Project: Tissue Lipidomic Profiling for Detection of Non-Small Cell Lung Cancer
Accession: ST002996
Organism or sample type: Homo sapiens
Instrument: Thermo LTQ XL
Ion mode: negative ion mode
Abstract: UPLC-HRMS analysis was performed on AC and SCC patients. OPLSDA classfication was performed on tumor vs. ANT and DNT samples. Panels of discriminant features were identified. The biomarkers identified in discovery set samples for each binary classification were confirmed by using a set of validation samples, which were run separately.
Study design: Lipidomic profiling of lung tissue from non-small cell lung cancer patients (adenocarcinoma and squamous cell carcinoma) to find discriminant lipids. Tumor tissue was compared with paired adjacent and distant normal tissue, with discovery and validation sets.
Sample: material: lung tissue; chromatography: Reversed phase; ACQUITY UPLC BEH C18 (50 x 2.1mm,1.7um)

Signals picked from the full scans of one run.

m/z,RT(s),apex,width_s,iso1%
901.702,800,8.0e4,12,-
987.635,800,7.9e4,8,-
1183.301,800,6.6e4,9,136
823.603,800,6.6e4,9,-
172.652,800,5.0e4,7,-
696.616,802,5.4e5,17,44
776.960,802,4.4e5,20,96
769.624,802,3.8e5,14,71
670.600,802,3.6e5,11,54
868.608,802,3.6e5,23,54
674.610,802,3.5e5,36,55
644.598,802,2.6e5,14,-
846.661,802,2.5e5,9,-
874.667,802,1.6e5,39,65
265.148,802,1.3e5,37,-
748.530,802,1.1e5,30,-
961.035,802,1.1e5,18,-
902.700,802,9.3e4,14,-
817.646,802,9.0e4,21,-
113.023,802,8.1e4,25,-
116.927,802,7.7e4,11,-
724.911,802,7.1e4,58,-
1122.706,802,6.6e4,11,-
149.035,802,6.5e4,10,-
703.601,802,5.8e4,6,-
825.667,802,5.6e4,13,-
211.025,802,5.2e4,10,-
214.421,802,5.1e4,8,-
718.536,802,5.0e4,10,-
856.610,803,4.2e5,22,66
918.624,803,3.3e5,13,63
790.552,803,2.8e5,38,-
738.588,803,2.2e5,8,50
367.264,803,2.0e5,18,-
896.680,803,1.8e5,13,-
618.582,803,1.7e5,9,-
726.626,803,1.6e5,11,-
890.694,803,1.6e5,6,63
888.661,803,1.5e5,21,-
154.998,803,1.4e5,29,-
687.589,803,1.3e5,8,-
1185.737,803,1.0e5,20,-
1173.777,803,7.8e4,15,-
718.628,803,7.3e4,10,-
209.066,803,6.5e4,21,-
912.674,804,4.5e5,11,-
1180.794,804,2.3e5,12,62
756.591,804,2.3e5,14,42
794.610,804,1.9e5,18,-
854.592,804,1.6e5,25,-
861.683,804,1.4e5,12,78
792.615,804,1.3e5,8,57
733.612,804,1.2e5,16,-
181.079,804,6.9e4,9,-
785.614,804,6.8e4,9,-
868.647,804,6.6e4,14,-
908.680,804,6.5e4,10,-
116.034,804,6.3e4,32,-
804.577,805,5.7e5,25,56
925.664,805,5.1e5,36,51
886.656,805,3.8e5,17,-
752.560,805,3.3e5,39,40
716.525,805,2.6e5,30,-
843.660,805,2.1e5,18,-
743.609,805,2.1e5,8,48
770.571,805,1.4e5,18,47
882.662,805,1.2e5,8,-
790.597,805,1.1e5,22,-
174.012,805,1.1e5,39,-
880.609,805,7.5e4,19,-
178.858,805,6.7e4,7,-
716.622,806,5.1e5,13,58
751.549,806,3.9e5,38,-
872.673,806,3.7e5,18,33
746.568,806,3.1e5,9,38
767.544,806,2.8e5,29,-
893.667,806,2.6e5,8,-
894.668,806,2.4e5,10,41
876.681,806,2.3e5,12,-
1020.721,806,2.2e5,8,67
1154.780,806,1.6e5,9,91
774.545,806,1.1e5,9,-
724.529,806,1.1e5,31,-
1199.796,806,8.9e4,23,-
648.594,806,8.8e4,14,-
711.590,806,8.7e4,9,-
663.570,806,6.2e4,17,-
816.615,806,5.9e4,12,-
922.659,807,5.5e5,7,43
842.592,807,4.6e5,34,-
946.692,807,3.1e5,8,61
833.612,807,2.5e5,20,-
936.581,807,2.1e5,10,-
742.577,807,1.4e5,11,-
960.532,807,1.2e5,32,-
768.593,807,1.0e5,11,-
855.595,807,9.2e4,19,-
808.669,807,7.4e4,7,-
742.542,809,4.2e5,25,44
187.941,809,2.3e5,31,-
